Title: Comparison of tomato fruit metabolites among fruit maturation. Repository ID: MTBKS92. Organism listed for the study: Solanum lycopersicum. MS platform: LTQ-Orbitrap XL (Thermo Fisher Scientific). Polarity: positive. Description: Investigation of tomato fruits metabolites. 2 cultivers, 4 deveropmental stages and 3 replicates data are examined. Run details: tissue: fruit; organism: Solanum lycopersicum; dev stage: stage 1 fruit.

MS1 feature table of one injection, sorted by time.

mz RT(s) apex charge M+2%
569.312 1417 9.1e4 2 -
163.060 1417 8.8e4 - -
327.063 1417 5.7e4 - -
259.081 1417 4.0e4 - -
578.280 1417 3.8e4 - -
578.323 1417 3.5e4 - -
465.757 1419 4.7e4 - -
118.086 1421 4.0e4 - -
937.501 1421 4.0e4 - -
199.282 1423 8.0e4 - -
532.293 1423 3.2e4 - -
590.405 1424 9.2e4 1 -
638.281 1424 7.8e4 1 -
1046.554 1424 4.9e4 1 -
578.496 1426 4.5e4 - -
104.071 1430 4.7e4 - -
578.464 1430 4.1e4 - -
129.055 1430 4.0e4 - -
578.516 1430 3.8e4 - -
578.447 1430 3.7e4 - -
578.568 1430 3.6e4 - -
578.607 1430 3.3e4 - -
388.175 1432 9.3e4 1 -
199.285 1432 7.7e4 - -
235.176 1432 6.1e4 - -
167.107 1432 3.1e4 - -
130.008 1434 4.3e4 - -
578.386 1434 3.2e4 - -
578.527 1434 3.2e4 - -
344.149 1438 2.3e5 1 -
578.236 1441 3.2e4 - -
327.060 1443 5.7e4 - -
578.360 1447 3.3e4 - -
302.196 1449 4.4e4 - -
578.312 1451 4.0e4 - -
199.286 1460 7.3e4 - -
331.205 1462 6.2e4 - -
102.092 1468 3.5e4 - -
659.271 1470 6.7e4 1 -
235.184 1470 6.3e4 - -
235.176 1470 4.9e4 - -
578.143 1472 3.2e4 - -
578.085 1474 3.6e4 - -
376.233 1474 3.6e4 - -
578.035 1474 3.5e4 - -
199.292 1475 5.4e4 - -
578.049 1479 3.8e4 - -
199.290 1481 7.1e4 - -
249.206 1481 3.1e4 - -
195.123 1483 3.4e4 - -
327.089 1485 4.6e4 - -
237.187 1487 3.7e4 - -
578.060 1487 3.6e4 - -
554.288 1489 1.7e5 2 -
472.342 1489 1.6e5 1 -
457.155 1489 1.2e5 - -
213.149 1489 4.7e4 - -
327.069 1489 4.4e4 - -
327.082 1490 4.5e4 - -
578.107 1490 4.3e4 - -
327.077 1490 4.2e4 - -
578.163 1490 4.1e4 - -
568.304 1490 4.0e4 - -
578.117 1490 3.2e4 - -
588.265 1490 3.1e4 - -
578.288 1492 3.9e4 - -
301.165 1492 3.5e4 - -
199.287 1494 7.6e4 - -
906.506 1494 5.2e4 1 -
102.128 1494 4.5e4 - -
578.228 1494 3.6e4 - -
239.164 1494 3.3e4 - -
652.406 1494 3.1e4 - -
167.013 1496 6.0e4 - -
578.366 1500 3.3e4 - -
578.338 1502 3.9e4 - -
578.488 1502 3.8e4 - -
578.405 1502 3.7e4 - -
205.143 1504 1.1e5 - -
362.217 1504 4.5e4 - -
288.180 1504 3.7e4 - -
408.259 1504 3.2e4 - -
570.302 1506 6.2e4 - -
257.081 1506 4.1e4 - -
388.175 1507 2.2e5 1 -
873.485 1507 3.7e4 - -
474.358 1509 1.2e5 - -
555.798 1509 8.5e4 - -
1122.570 1509 7.5e4 1 -
327.076 1509 6.4e4 - -
516.772 1510 5.2e4 2 -
578.048 1510 3.3e4 - -
114.727 1512 2.0e5 - -
435.746 1512 1.3e5 2 -
738.442 1512 1.0e5 1 -
327.070 1512 9.1e4 - -
527.763 1512 8.5e4 2 -
357.500 1512 4.9e4 - -
538.293 1512 4.8e4 2 -
578.266 1512 4.4e4 - -
